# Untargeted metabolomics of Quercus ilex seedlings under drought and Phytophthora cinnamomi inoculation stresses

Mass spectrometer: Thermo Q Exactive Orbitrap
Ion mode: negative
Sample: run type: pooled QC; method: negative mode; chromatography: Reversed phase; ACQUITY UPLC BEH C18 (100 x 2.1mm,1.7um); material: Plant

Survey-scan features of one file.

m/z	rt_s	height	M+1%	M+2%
314.9052	104	1.5e6	-	-
98.9738	104	7.6e5	-	-
205.0353	104	5.5e5	-	-
315.8450	104	4.5e5	-	-
123.0451	105	5.5e5	-	-
167.0349	106	1.2e6	-	-
198.9179	109	8.2e5	-	-
216.9283	110	4.7e6	-	-
112.9823	110	2.3e6	-	-
116.9069	110	7.9e5	-	-
118.9041	110	7.8e5	-	-
142.9750	111	2.2e6	-	-
75.0087	111	7.8e5	-	-
162.8937	111	4.4e5	-	-
112.9819	115	2.5e6	-	-
198.9363	116	2.9e6	-	-
117.9286	116	1.8e6	-	-
204.9022	116	1.3e6	-	-
291.8745	116	1.1e6	-	-
309.8794	116	9.9e5	-	-
284.9158	116	7.2e5	-	-
293.8635	116	7.2e5	-	-
75.0087	116	6.9e5	-	-
113.0242	117	7.6e5	-	-
164.0353	117	4.9e5	-	-
536.5715	117	5.5e5	-	-
96.9601	119	2.6e6	-	-
147.0298	120	7.6e5	-	-
96.9663	120	4.5e5	-	-
247.8578	122	8.6e5	-	-
114.9339	122	8.3e5	-	-
278.0281	122	5.5e5	-	-
881.0455	122	4.4e5	33	-
241.8920	124	4.9e6	-	-
207.9311	124	4.8e6	-	-
100.9335	124	2.6e6	-	-
239.9030	124	9.0e5	-	-
212.9108	124	9.0e5	-	-
118.9266	124	4.9e5	-	-
536.0699	125	1.1e6	-	-
147.0662	127	6.5e5	-	-
391.0306	128	1.2e6	35	-
411.0237	128	4.5e5	23	-
784.0719	129	7.8e5	35	-
100.9335	131	2.4e6	-	-
112.9895	138	2.0e6	-	-
173.0818	138	4.4e5	-	-
112.8188	139	5.2e5	-	-
117.0556	140	2.8e6	6	-
89.0244	140	1.3e6	6	-
160.9355	141	5.1e5	-	-
100.9335	146	2.5e6	-	-
112.9895	146	1.6e6	-	-
147.0298	146	7.6e5	-	-
112.8190	148	5.4e5	-	-
96.9601	149	2.3e6	-	-
112.9817	150	2.1e6	-	-
87.0087	151	6.5e5	-	-
194.9057	151	5.9e5	-	-
100.9335	152	2.6e6	-	-
112.9816	152	2.3e6	-	-
145.9307	152	1.4e6	-	-
285.9084	152	9.1e5	-	-
75.0087	152	7.6e5	-	-
134.8946	153	1.3e6	-	-
112.9897	158	1.8e6	-	-
441.0440	158	1.2e6	19	-
232.9443	158	9.9e5	-	-
248.9603	158	8.4e5	-	-
457.0600	158	6.2e5	-	-
190.9284	158	4.7e5	-	-
233.9306	158	4.6e5	-	-
180.9730	159	5.9e5	-	-
112.9818	161	2.6e6	-	-
226.9275	162	5.1e5	-	-
112.8191	164	5.3e5	-	-
963.1757	165	5.2e5	50	-
112.9897	166	2.1e6	-	-
113.1533	166	5.1e5	-	-
154.0227	166	4.4e5	-	-
865.1985	166	4.4e6	49	15
897.1886	166	5.4e5	-	-
532.0492	167	2.0e6	54	-
228.0513	167	6.8e5	-	-
538.0558	168	1.4e6	53	-
576.0533	169	2.4e6	56	-
131.0349	169	1.3e6	-	-
587.0441	169	6.3e5	72	-
576.5237	169	5.8e5	57	-
526.0568	169	5.6e5	73	-
181.0506	170	6.1e5	-	-
373.0540	171	2.8e6	18	-
611.1406	171	1.9e6	27	7
423.0023	171	1.4e6	22	-
779.2460	171	1.0e6	34	-
563.1614	171	9.9e5	24	-
368.0619	171	7.7e5	19	-
449.9890	171	6.4e5	34	-
425.0258	171	6.1e5	-	-
401.0278	171	4.8e5	-	-
